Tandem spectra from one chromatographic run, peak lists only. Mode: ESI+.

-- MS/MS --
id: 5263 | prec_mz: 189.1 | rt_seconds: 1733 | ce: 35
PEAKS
132.0[18]
143.0[100]
171.0[94]

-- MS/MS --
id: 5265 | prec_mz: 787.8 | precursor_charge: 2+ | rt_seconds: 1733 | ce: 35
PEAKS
566.3[36]
598.9[76]
622.1[35]
623.4[31]
626.9[66]
672.3[62]
769.3[76]
771.9[51]
919.0[86]
1064.8[87]
1069.2[60]
1121.5[100]
1283.7[77]
1558.6[20]

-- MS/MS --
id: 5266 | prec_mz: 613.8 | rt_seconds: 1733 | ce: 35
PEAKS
223.2[11]
245.0[28]
428.1[19]
442.3[19]
448.2[23]
453.4[29]
497.8[20]
519.5[100]
541.0[17]
582.4[47]
591.3[20]
596.6[34]
604.4[52]
605.5[13]

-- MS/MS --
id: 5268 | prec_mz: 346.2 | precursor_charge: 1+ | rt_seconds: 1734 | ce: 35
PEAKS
187.1[5]
229.2[10]
247.2[100]
257.3[6]
286.4[4]
287.3[6]
328.4[6]

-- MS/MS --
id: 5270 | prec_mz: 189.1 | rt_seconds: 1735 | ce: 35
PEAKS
132.0[18]
143.0[100]
171.0[94]

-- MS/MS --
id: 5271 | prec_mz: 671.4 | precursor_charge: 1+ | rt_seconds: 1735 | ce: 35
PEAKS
244.2[13]
272.3[21]
300.3[19]
301.2[13]
354.7[29]
355.4[59]
356.4[19]
372.9[20]
411.1[15]
428.3[100]
429.3[51]
485.5[14]
627.3[17]
655.5[17]

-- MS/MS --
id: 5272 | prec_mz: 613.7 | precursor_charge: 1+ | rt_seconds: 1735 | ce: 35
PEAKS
232.0[38]
243.9[24]
330.4[56]
332.3[10]
348.2[36]
352.4[46]
448.2[11]
483.3[100]
541.0[14]
551.1[12]
553.5[53]
566.2[27]
568.3[14]
603.4[12]

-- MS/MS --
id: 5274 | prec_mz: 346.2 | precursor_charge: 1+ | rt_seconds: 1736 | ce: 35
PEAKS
212.1[5]
229.2[19]
247.1[100]
328.2[4]

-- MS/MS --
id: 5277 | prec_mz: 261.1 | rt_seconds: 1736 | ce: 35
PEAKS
129.1[44]
147.1[15]
243.1[100]

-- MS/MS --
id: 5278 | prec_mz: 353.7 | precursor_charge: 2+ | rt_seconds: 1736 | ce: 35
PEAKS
127.1[8]
175.1[14]
202.9[26]
260.3[24]
335.2[17]
375.4[6]
447.3[31]
504.4[100]
505.4[12]
547.3[6]
635.5[6]

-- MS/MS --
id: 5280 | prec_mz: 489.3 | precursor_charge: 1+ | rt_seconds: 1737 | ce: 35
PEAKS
148.0[12]
229.1[9]
243.2[16]
247.2[100]
296.1[12]
324.1[39]
342.2[56]
358.3[5]
453.2[5]
471.1[28]

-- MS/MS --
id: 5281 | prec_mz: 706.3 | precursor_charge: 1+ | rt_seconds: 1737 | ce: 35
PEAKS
260.2[41]
375.2[32]
429.2[31]
447.2[91]
484.3[24]
504.3[22]
515.3[24]
532.3[73]
542.2[25]
560.4[100]
592.5[25]
642.6[42]
687.5[17]
688.5[46]

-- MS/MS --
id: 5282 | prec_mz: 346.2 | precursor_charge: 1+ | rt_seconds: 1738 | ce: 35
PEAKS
187.0[5]
212.1[5]
229.2[14]
247.2[100]

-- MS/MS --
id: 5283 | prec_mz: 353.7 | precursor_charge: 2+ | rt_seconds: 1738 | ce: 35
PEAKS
127.0[6]
175.1[15]
202.9[27]
238.1[6]
260.3[28]
335.3[13]
344.7[6]
447.2[31]
504.4[100]
505.3[10]
547.5[7]
635.4[10]

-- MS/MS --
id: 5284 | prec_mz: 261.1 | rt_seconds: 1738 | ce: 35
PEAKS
129.1[47]
147.1[16]
243.1[100]
244.1[6]

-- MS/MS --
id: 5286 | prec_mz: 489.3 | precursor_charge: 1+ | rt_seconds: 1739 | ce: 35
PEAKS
148.0[14]
243.2[39]
246.6[8]
247.2[100]
296.1[14]
297.2[5]
324.1[58]
342.2[80]
371.3[5]
453.3[8]
470.6[11]
471.2[29]
472.1[4]

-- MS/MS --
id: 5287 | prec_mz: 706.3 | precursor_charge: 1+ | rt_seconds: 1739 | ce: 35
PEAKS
300.3[46]
411.2[67]
429.1[35]
430.7[84]
440.2[45]
447.3[100]
484.3[40]
504.3[42]
515.3[71]
532.2[77]
560.2[88]
635.5[44]
642.6[60]
688.4[67]

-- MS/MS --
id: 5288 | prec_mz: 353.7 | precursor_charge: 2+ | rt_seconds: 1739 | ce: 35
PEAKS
127.1[12]
175.0[18]
203.0[29]
260.2[26]
315.9[4]
335.3[7]
344.6[4]
447.1[36]
504.4[100]
505.3[16]
547.4[4]

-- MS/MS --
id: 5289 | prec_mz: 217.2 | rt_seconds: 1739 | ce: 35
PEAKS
86.0[18]
104.0[64]
182.0[92]
199.0[100]
200.1[10]

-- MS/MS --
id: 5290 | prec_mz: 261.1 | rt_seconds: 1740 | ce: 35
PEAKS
129.0[60]
130.0[5]
147.1[22]
243.2[100]
244.1[7]

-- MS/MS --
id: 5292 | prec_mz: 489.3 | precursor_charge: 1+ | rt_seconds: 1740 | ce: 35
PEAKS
148.0[15]
225.2[5]
243.1[28]
247.2[100]
296.1[13]
324.1[45]
342.1[56]
453.3[6]
470.4[23]
471.3[24]

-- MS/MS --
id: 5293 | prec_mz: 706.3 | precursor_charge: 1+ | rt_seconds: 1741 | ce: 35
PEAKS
375.2[32]
376.2[31]
400.3[16]
427.0[26]
447.1[100]
484.2[20]
514.0[28]
515.3[28]
532.3[83]
542.3[34]
560.4[86]
642.7[22]
671.3[18]
688.4[32]

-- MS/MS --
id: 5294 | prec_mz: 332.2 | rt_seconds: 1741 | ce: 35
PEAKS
199.1[9]
227.1[100]
314.3[16]

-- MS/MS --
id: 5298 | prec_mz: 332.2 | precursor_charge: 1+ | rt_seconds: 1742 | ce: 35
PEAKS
199.1[7]
227.1[100]
314.3[20]

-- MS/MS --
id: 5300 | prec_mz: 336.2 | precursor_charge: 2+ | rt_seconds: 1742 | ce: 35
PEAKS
300.1[6]
327.8[100]
328.4[17]
372.3[8]
485.3[4]

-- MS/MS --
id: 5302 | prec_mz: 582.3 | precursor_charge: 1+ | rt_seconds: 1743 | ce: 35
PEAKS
244.1[100]
339.3[12]
343.2[14]
436.3[13]
479.9[5]
483.9[4]
500.0[5]
516.4[6]
529.5[4]
535.8[7]
563.4[6]
564.4[11]
565.4[16]

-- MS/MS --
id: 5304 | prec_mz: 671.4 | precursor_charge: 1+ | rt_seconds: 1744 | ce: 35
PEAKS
226.1[6]
244.2[23]
255.2[14]
272.2[44]
300.2[55]
354.3[36]
355.3[57]
372.2[19]
373.2[8]
411.2[22]
428.2[100]
636.5[13]
653.3[10]
654.5[30]

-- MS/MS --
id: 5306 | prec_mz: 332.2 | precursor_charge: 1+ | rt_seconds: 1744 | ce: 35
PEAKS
199.1[9]
227.1[100]
314.3[21]

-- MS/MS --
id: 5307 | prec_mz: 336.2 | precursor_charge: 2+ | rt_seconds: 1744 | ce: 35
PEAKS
300.1[4]
327.8[100]
372.2[7]
485.3[4]

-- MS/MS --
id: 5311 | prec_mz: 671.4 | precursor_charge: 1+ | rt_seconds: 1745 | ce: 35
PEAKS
226.2[6]
244.2[20]
255.2[15]
272.1[29]
283.2[7]
300.1[51]
354.3[35]
355.3[64]
372.2[27]
411.1[37]
428.3[100]
507.4[6]
636.5[15]
654.3[36]

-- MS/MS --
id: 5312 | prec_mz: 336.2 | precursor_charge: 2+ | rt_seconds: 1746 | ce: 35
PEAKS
300.1[7]
327.8[100]
372.3[9]

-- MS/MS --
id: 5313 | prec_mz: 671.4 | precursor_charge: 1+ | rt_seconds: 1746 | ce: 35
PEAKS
227.2[51]
256.3[40]
272.3[49]
273.1[33]
281.2[27]
300.3[96]
354.4[43]
355.4[57]
373.4[33]
429.0[100]
534.5[28]
640.6[24]
654.5[28]
655.6[22]

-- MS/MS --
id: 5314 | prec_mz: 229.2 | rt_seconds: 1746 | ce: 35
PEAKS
70.0[16]
115.9[100]
183.1[35]
211.2[17]

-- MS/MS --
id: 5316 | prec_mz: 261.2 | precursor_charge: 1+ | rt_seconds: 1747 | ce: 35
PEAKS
129.1[74]
130.1[5]
147.1[31]
243.1[100]
244.1[7]

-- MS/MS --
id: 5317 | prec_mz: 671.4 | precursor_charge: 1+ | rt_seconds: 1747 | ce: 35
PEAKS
225.9[10]
244.2[10]
255.3[8]
272.2[35]
299.3[11]
300.3[26]
354.4[31]
355.4[76]
372.4[20]
411.2[9]
428.3[100]
485.5[10]
514.8[9]
654.6[21]

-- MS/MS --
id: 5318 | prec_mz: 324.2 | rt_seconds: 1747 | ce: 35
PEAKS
268.1[100]

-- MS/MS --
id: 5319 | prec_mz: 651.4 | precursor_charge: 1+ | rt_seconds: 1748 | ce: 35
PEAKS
326.3[100]
424.4[40]
450.8[11]
495.8[10]
521.5[47]
522.6[18]
579.6[29]
612.6[27]

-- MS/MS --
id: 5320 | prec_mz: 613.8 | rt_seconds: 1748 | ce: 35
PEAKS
179.7[45]
396.6[93]
411.0[64]
442.2[66]
451.4[36]
467.3[51]
477.2[55]
505.5[64]
513.5[66]
550.6[42]
569.2[97]
579.2[61]
595.5[57]
604.8[100]

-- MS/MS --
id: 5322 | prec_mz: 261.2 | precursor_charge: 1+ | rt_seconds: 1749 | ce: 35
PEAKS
83.9[5]
129.0[78]
130.1[6]
147.1[32]
243.1[100]
244.1[7]

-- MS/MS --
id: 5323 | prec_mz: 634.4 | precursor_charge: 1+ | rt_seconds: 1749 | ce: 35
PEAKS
227.1[5]
244.1[100]
292.1[30]
343.2[35]
391.3[46]
485.5[5]
488.2[8]
516.9[6]
616.3[5]

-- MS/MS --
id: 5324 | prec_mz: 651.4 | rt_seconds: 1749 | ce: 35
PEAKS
211.3[7]
266.0[7]
316.1[11]
326.1[100]
331.8[8]
425.2[17]
480.9[14]
509.4[7]
553.9[38]
575.7[22]
583.0[9]
601.2[28]
621.7[10]
640.0[37]

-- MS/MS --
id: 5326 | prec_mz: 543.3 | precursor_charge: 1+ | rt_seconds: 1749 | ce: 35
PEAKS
244.1[75]
300.3[5]
343.2[17]
373.3[100]
414.3[5]
523.7[5]
526.4[11]

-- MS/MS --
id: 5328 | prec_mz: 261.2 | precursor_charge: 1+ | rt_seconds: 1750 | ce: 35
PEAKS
129.0[85]
130.1[6]
147.0[34]
243.1[100]
244.1[7]

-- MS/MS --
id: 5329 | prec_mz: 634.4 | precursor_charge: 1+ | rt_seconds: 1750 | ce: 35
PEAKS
244.1[100]
292.2[24]
343.2[38]
373.3[13]
391.3[70]
488.5[7]
517.1[4]
616.4[4]
617.5[7]

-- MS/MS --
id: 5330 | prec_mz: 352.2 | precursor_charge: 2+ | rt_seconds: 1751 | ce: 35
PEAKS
173.0[12]
201.0[25]
343.3[54]
503.4[100]
504.5[7]
571.4[6]

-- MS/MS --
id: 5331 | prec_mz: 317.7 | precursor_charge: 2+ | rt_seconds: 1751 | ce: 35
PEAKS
136.1[7]
147.0[8]
244.1[24]
292.2[36]
295.0[19]
300.2[18]
309.1[100]
309.9[20]
343.2[70]
344.2[7]
391.3[22]
471.4[35]
488.4[25]
502.3[14]

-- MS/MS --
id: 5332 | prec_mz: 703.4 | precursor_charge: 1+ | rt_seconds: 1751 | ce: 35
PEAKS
458.4[7]
571.4[11]
686.4[100]

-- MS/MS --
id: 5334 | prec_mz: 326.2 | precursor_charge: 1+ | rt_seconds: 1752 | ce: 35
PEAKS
183.1[12]
211.0[100]
213.1[36]

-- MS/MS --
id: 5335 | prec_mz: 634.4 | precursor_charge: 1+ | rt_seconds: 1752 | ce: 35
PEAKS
244.1[100]
292.2[18]
343.2[38]
373.3[8]
391.3[61]
488.4[9]
616.6[6]

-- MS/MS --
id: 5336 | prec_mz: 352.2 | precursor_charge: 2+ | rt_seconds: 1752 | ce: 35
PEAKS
173.1[16]
201.0[25]
343.3[56]
503.4[100]
571.4[6]

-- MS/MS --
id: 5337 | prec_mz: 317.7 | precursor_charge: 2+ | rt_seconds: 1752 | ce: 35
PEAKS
129.1[7]
136.0[9]
244.1[27]
247.2[7]
292.1[35]
295.2[20]
300.2[15]
309.1[100]
309.8[14]
343.2[69]
391.4[19]
471.4[23]
488.4[19]
502.4[10]

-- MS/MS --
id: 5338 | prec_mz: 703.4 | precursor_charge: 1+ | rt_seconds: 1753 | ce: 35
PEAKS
458.3[7]
571.4[11]
686.5[100]

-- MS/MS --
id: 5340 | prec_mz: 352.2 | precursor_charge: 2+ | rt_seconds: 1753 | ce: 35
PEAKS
173.1[15]
201.1[28]
343.3[58]
503.4[100]
571.4[5]

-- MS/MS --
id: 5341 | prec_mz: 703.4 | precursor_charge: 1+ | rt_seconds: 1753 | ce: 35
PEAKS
458.4[10]
571.6[8]
686.5[100]

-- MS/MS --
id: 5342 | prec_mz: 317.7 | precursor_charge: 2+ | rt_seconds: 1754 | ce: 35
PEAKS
129.0[8]
136.1[10]
244.1[36]
247.2[9]
292.2[39]
295.1[23]
300.4[25]
308.7[17]
309.4[100]
343.2[79]
391.3[26]
471.4[26]
488.4[29]
502.3[14]

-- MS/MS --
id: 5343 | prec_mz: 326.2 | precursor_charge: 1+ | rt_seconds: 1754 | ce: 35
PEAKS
183.0[15]
211.0[100]
213.1[37]

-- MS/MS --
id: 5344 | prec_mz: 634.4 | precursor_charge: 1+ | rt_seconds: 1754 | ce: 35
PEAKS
227.1[5]
244.1[100]
245.1[27]
292.2[16]
343.2[41]
344.2[13]
373.3[8]
374.3[7]
391.3[57]
392.3[29]
488.5[7]
617.4[7]
618.5[5]

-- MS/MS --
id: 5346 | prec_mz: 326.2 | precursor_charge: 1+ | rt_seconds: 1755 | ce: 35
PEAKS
183.1[13]
211.0[100]
213.1[41]

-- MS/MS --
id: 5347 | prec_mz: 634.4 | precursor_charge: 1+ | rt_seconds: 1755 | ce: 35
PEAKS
244.1[100]
245.3[48]
292.3[11]
293.3[11]
343.2[37]
344.2[36]
374.3[10]
391.4[55]
392.3[57]
488.5[18]
489.4[22]
517.2[6]
531.8[9]
617.7[6]

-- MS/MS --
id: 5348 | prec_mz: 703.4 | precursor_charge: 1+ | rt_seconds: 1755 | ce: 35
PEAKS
458.4[7]
571.4[11]
686.5[100]
687.5[38]

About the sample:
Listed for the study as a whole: food metagenome, blank sample
Instrument: LTQ-FT (Thermo Fisher Scientific)
Run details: organism: food metagenome; food: Cheese (Parmesan)
Project: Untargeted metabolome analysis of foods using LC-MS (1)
